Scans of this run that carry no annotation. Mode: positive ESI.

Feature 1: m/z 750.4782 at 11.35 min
  709.725 [100]
  711.726 [48]
  710.728 [46]
  712.727 [21]
  693.686 [5]
  713.730 [4]
  695.683 [3]
  694.688 [2]

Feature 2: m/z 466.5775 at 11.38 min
  464.748 [100]
  159.051 [91]
  246.742 [85]
  130.052 [67]
  352.985 [67]
  464.561 [66]
  320.754 [63]
  225.138 [61]
  177.005 [60]
  399.394 [57]

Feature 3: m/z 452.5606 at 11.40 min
  232.736 [100]
  227.065 [98]
  387.159 [93]
  101.912 [81]
  210.224 [77]
  385.363 [74]
  415.465 [72]
  383.264 [70]
  254.119 [68]
  264.245 [67]

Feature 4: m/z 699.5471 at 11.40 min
  227.061 [100]
  159.040 [45]
  431.117 [41]
  363.099 [36]
  567.158 [23]
  499.145 [22]
  295.077 [15]
  361.306 [12]
  515.610 [11]
  96.859 [10]

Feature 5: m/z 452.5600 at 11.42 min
  219.234 [100]
  449.502 [98]
  363.914 [92]
  450.710 [88]
  363.109 [80]
  372.338 [76]
  340.962 [72]
  450.497 [72]
  393.411 [70]
  385.415 [64]

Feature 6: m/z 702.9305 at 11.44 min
  431.121 [100]
  227.060 [70]
  567.160 [41]
  499.141 [39]
  363.100 [37]
  159.042 [19]
  345.327 [17]
  699.821 [17]
  699.325 [14]
  432.127 [13]

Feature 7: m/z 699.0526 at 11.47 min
  227.060 [100]
  431.124 [44]
  567.163 [28]
  159.042 [24]
  499.145 [14]
  642.740 [12]
  635.175 [11]
  313.061 [10]
  438.405 [10]
  669.794 [10]

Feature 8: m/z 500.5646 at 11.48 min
  227.060 [100]
  363.102 [33]
  159.043 [29]
  228.064 [14]
  295.083 [11]
  432.118 [10]
  322.035 [9]
  129.170 [9]
  230.271 [9]
  431.123 [9]

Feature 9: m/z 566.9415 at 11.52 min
  227.061 [100]
  363.104 [46]
  431.124 [35]
  159.042 [28]
  497.536 [11]
  364.103 [11]
  520.859 [10]
  295.086 [10]
  305.348 [8]
  546.856 [8]

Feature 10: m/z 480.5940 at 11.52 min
  441.514 [100]
  238.293 [82]
  437.190 [77]
  465.713 [71]
  244.055 [66]
  215.090 [65]
  477.539 [62]
  227.056 [60]
  371.342 [60]
  277.184 [56]

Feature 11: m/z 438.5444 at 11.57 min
  301.322 [100]
  371.345 [83]
  379.419 [65]
  241.248 [59]
  335.375 [58]
  268.089 [52]
  372.343 [51]
  357.321 [49]
  203.142 [44]
  373.341 [44]

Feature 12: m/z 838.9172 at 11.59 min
  227.060 [100]
  703.207 [70]
  567.166 [69]
  431.119 [35]
  363.104 [28]
  499.146 [26]
  291.332 [24]
  635.184 [17]
  568.163 [16]
  159.040 [15]

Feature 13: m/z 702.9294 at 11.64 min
  431.018 [100]
  227.006 [88]
  499.023 [40]
  699.661 [37]
  699.158 [36]
  567.024 [30]
  363.016 [29]
  159.002 [20]
  700.163 [16]
  295.009 [11]

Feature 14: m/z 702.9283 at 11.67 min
  430.912 [100]
  362.926 [48]
  226.952 [44]
  698.989 [30]
  566.889 [23]
  699.488 [20]
  498.902 [19]
  158.961 [14]
  701.402 [13]
  431.914 [10]

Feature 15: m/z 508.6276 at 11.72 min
  506.567 [100]
  441.292 [69]
  439.152 [68]
  506.263 [64]
  270.322 [56]
  256.297 [50]
  321.870 [45]
  371.161 [38]
  443.296 [38]
  284.300 [36]

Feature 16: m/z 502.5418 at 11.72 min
  500.520 [100]
  226.955 [75]
  184.888 [60]
  158.961 [42]
  498.406 [41]
  500.806 [41]
  252.879 [39]
  437.237 [37]
  298.979 [35]
  302.177 [35]

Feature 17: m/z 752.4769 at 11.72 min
  709.379 [100]
  711.379 [94]
  710.383 [84]
  712.386 [39]
  750.490 [16]
  693.357 [14]
  713.409 [13]
  226.954 [12]
  748.862 [11]
  748.996 [10]

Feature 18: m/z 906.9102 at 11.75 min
  226.952 [100]
  362.928 [35]
  430.913 [34]
  547.269 [33]
  661.304 [32]
  903.557 [30]
  904.565 [29]
  459.216 [25]
  634.875 [23]
  575.271 [23]

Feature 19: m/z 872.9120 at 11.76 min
  226.951 [100]
  597.270 [52]
  362.924 [47]
  158.965 [34]
  598.278 [26]
  596.261 [25]
  430.912 [23]
  566.887 [22]
  703.848 [21]
  294.934 [21]

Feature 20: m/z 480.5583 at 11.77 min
  256.262 [100]
  228.232 [89]
  298.317 [61]
  280.320 [53]
  242.259 [48]
  229.268 [45]
  250.039 [45]
  344.925 [44]
  297.075 [43]
  441.310 [42]

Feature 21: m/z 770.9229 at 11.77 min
  226.951 [100]
  498.905 [34]
  158.963 [30]
  430.916 [25]
  362.927 [21]
  566.888 [14]
  634.883 [13]
  702.875 [12]
  360.891 [9]
  568.900 [9]

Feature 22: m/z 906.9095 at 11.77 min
  226.952 [100]
  575.269 [35]
  903.571 [29]
  430.910 [29]
  904.564 [29]
  515.248 [29]
  362.924 [28]
  702.862 [26]
  576.272 [23]
  547.268 [21]

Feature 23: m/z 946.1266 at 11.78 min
  466.535 [100]
  467.537 [36]
  226.952 [31]
  565.284 [20]
  158.966 [13]
  200.950 [8]
  494.559 [8]
  522.598 [8]
  524.816 [8]
  468.540 [8]

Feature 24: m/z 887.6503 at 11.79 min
  591.405 [100]
  609.420 [43]
  549.375 [36]
  592.406 [36]
  559.372 [35]
  610.418 [32]
  575.405 [29]
  515.370 [29]
  593.407 [29]
  548.375 [28]

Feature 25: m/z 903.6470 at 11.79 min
  575.404 [100]
  227.007 [76]
  635.032 [41]
  661.461 [35]
  662.465 [29]
  576.411 [29]
  703.040 [29]
  363.017 [28]
  547.401 [23]
  771.040 [19]

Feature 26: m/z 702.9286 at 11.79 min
  431.019 [100]
  227.006 [96]
  363.012 [44]
  699.653 [28]
  567.030 [25]
  159.004 [24]
  499.024 [24]
  699.167 [19]
  635.032 [16]
  700.150 [16]

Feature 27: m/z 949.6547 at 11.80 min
  467.650 [100]
  227.007 [48]
  566.418 [38]
  200.999 [31]
  503.368 [29]
  535.395 [24]
  457.396 [22]
  565.425 [22]
  468.663 [21]
  410.724 [21]

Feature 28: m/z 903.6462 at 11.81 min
  227.062 [100]
  575.544 [80]
  576.549 [79]
  661.620 [77]
  703.208 [48]
  635.183 [42]
  363.104 [42]
  771.225 [41]
  547.540 [38]
  577.544 [37]

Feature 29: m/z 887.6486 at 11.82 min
  591.544 [100]
  609.566 [70]
  592.547 [51]
  531.499 [50]
  227.061 [33]
  610.576 [32]
  159.041 [29]
  608.558 [27]
  515.491 [24]
  548.498 [21]

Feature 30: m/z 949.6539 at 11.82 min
  466.759 [100]
  467.762 [35]
  565.551 [19]
  593.560 [15]
  468.766 [11]
  431.117 [10]
  363.104 [8]
  535.528 [7]
  663.624 [7]
  503.488 [7]

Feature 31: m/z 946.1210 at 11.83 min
  466.762 [100]
  565.555 [22]
  467.763 [22]
  468.770 [20]
  227.060 [18]
  507.518 [15]
  652.604 [9]
  159.041 [8]
  431.121 [8]
  591.544 [8]

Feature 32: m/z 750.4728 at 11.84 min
  709.726 [100]
  710.729 [70]
  711.725 [52]
  747.207 [46]
  748.210 [41]
  227.062 [19]
  494.806 [14]
  712.721 [12]
  475.178 [11]
  282.315 [9]

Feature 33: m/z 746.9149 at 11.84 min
  709.724 [100]
  227.063 [42]
  710.727 [28]
  431.118 [12]
  466.755 [11]
  745.199 [11]
  711.719 [11]
  508.821 [10]
  333.214 [10]
  228.060 [9]

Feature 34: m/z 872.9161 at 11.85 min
  227.063 [100]
  597.558 [94]
  431.122 [76]
  870.091 [70]
  503.482 [56]
  554.548 [37]
  567.164 [32]
  703.197 [31]
  363.105 [30]
  731.290 [30]

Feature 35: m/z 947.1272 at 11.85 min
  466.760 [100]
  467.762 [31]
  565.556 [18]
  227.062 [17]
  468.772 [11]
  566.560 [11]
  578.521 [9]
  363.100 [7]
  536.525 [7]
  583.543 [7]

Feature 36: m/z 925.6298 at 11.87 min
  227.062 [100]
  363.101 [54]
  865.916 [40]
  922.013 [39]
  494.810 [37]
  225.085 [35]
  893.965 [35]
  922.452 [32]
  642.278 [31]
  923.013 [30]

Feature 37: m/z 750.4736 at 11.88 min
  709.727 [100]
  748.212 [64]
  711.730 [62]
  747.208 [50]
  710.724 [49]
  712.722 [22]
  748.890 [20]
  159.041 [15]
  363.109 [14]
  269.102 [13]

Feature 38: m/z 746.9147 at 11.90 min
  709.719 [100]
  710.719 [36]
  745.189 [27]
  227.059 [21]
  711.718 [19]
  494.805 [17]
  385.439 [14]
  420.423 [13]
  441.090 [13]
  135.064 [13]

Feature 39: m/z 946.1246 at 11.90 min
  466.760 [100]
  565.553 [63]
  566.558 [35]
  467.762 [33]
  535.526 [20]
  534.517 [18]
  507.522 [16]
  468.763 [15]
  551.545 [13]
  621.564 [13]

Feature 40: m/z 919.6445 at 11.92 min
  591.546 [100]
  901.982 [85]
  227.061 [69]
  592.547 [65]
  503.490 [64]
  833.967 [63]
  677.627 [62]
  476.485 [58]
  531.492 [51]
  832.954 [42]

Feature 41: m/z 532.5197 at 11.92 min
  227.061 [100]
  530.780 [43]
  215.213 [27]
  431.126 [26]
  159.011 [25]
  395.226 [22]
  159.042 [21]
  161.946 [20]
  163.014 [20]
  364.108 [20]

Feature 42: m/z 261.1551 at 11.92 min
  110.933 [100]
  180.197 [96]
  162.179 [90]
  191.071 [79]
  179.073 [77]
  223.850 [77]

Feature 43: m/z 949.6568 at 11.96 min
  467.758 [100]
  466.758 [64]
  565.555 [54]
  535.516 [53]
  566.560 [42]
  227.060 [35]
  363.097 [24]
  536.524 [23]
  564.540 [22]
  522.845 [20]

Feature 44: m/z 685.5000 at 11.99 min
  683.768 [100]
  683.814 [74]
  227.060 [73]

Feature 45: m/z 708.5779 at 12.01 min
  495.506 [100]
  663.774 [71]
  551.594 [48]
  664.781 [38]
  439.416 [25]
  607.688 [23]
  496.511 [20]
  440.420 [13]
  552.599 [12]
  227.061 [9]

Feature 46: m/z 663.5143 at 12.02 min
  495.505 [100]
  439.414 [55]
  607.685 [40]
  227.057 [27]
  383.324 [22]
  551.597 [18]
  496.506 [17]
  431.112 [17]
  552.610 [16]
  327.229 [16]

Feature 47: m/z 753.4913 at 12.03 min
  685.767 [100]
  686.774 [41]
  709.723 [19]
  711.723 [17]
  687.765 [16]
  710.724 [15]
  227.066 [8]
  94.109 [7]
  712.724 [7]
  363.103 [6]

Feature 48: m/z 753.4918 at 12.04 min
  685.767 [100]
  686.769 [46]
  687.773 [24]
  711.722 [16]
  709.723 [9]
  712.732 [7]
  227.059 [5]
  159.043 [5]
  751.885 [5]
  710.721 [4]

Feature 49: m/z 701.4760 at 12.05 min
  227.061 [100]
  431.125 [79]
  698.823 [34]
  363.102 [32]
  699.838 [29]
  159.041 [23]
  567.163 [19]
  295.085 [16]
  432.131 [15]
  499.138 [14]

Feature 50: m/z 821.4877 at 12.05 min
  685.767 [100]
  686.768 [39]
  687.775 [18]
  161.186 [7]
  157.161 [7]
  753.778 [5]
  162.189 [5]
  503.494 [5]
  520.191 [5]
  257.198 [4]

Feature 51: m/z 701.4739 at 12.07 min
  159.041 [100]
  431.120 [94]
  227.061 [90]
  363.097 [50]
  567.155 [39]
  685.764 [27]
  228.060 [24]
  699.328 [20]
  499.155 [19]
  665.765 [19]

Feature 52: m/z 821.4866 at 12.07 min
  685.764 [100]
  686.768 [52]
  227.061 [12]
  161.187 [9]
  687.774 [7]
  727.815 [5]
  295.098 [5]
  157.181 [4]
  675.254 [4]
  328.052 [4]

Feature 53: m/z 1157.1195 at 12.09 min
  494.801 [100]
  495.807 [50]
  227.059 [27]
  496.805 [13]
  431.116 [13]
  363.097 [12]
  499.139 [11]
  159.037 [8]
  209.145 [6]
  591.790 [6]

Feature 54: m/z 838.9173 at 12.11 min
  227.060 [100]
  567.159 [66]
  703.196 [51]
  431.119 [47]
  173.163 [42]
  635.178 [40]
  159.040 [39]
  175.206 [25]
  177.223 [20]
  568.162 [18]

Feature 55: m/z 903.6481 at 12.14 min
  520.497 [100]
  606.575 [62]
  519.488 [55]
  492.489 [48]
  521.500 [46]
  460.446 [46]
  607.578 [34]
  635.591 [30]
  505.468 [28]
  548.540 [25]

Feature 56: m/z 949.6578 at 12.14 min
  503.485 [100]
  707.649 [45]
  504.489 [39]
  227.062 [29]
  708.654 [23]
  621.569 [17]
  593.552 [15]
  431.113 [13]
  337.088 [10]
  647.602 [10]

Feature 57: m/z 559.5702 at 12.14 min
  557.626 [100]
  401.347 [91]
  533.682 [91]
  236.251 [89]
  490.694 [87]
  489.196 [86]
  235.242 [82]
  227.062 [80]
  491.108 [80]
  515.764 [80]

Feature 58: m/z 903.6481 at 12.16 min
  520.498 [100]
  606.575 [44]
  519.489 [40]
  521.501 [39]
  460.448 [33]
  492.489 [33]
  635.591 [21]
  607.579 [20]
  505.466 [18]
  593.559 [16]

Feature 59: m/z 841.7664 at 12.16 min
  227.061 [100]
  363.103 [30]
  567.162 [21]
  431.119 [20]
  291.333 [16]
  586.727 [14]
  585.730 [14]
  771.221 [13]
  159.039 [11]
  292.340 [10]

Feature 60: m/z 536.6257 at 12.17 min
  494.762 [100]
  266.090 [98]
  533.581 [88]
  534.586 [85]
  534.751 [85]
  535.040 [72]
  534.818 [64]
  431.948 [63]
  208.988 [57]
  334.120 [57]

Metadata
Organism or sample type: Cyanobacteria
Acquired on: maXis
Preparation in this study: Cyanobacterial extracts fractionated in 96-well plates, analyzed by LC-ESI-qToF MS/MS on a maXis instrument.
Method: LC-ESI-qToF MS/MS, maXis
Data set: Cyanobacteria
Accession: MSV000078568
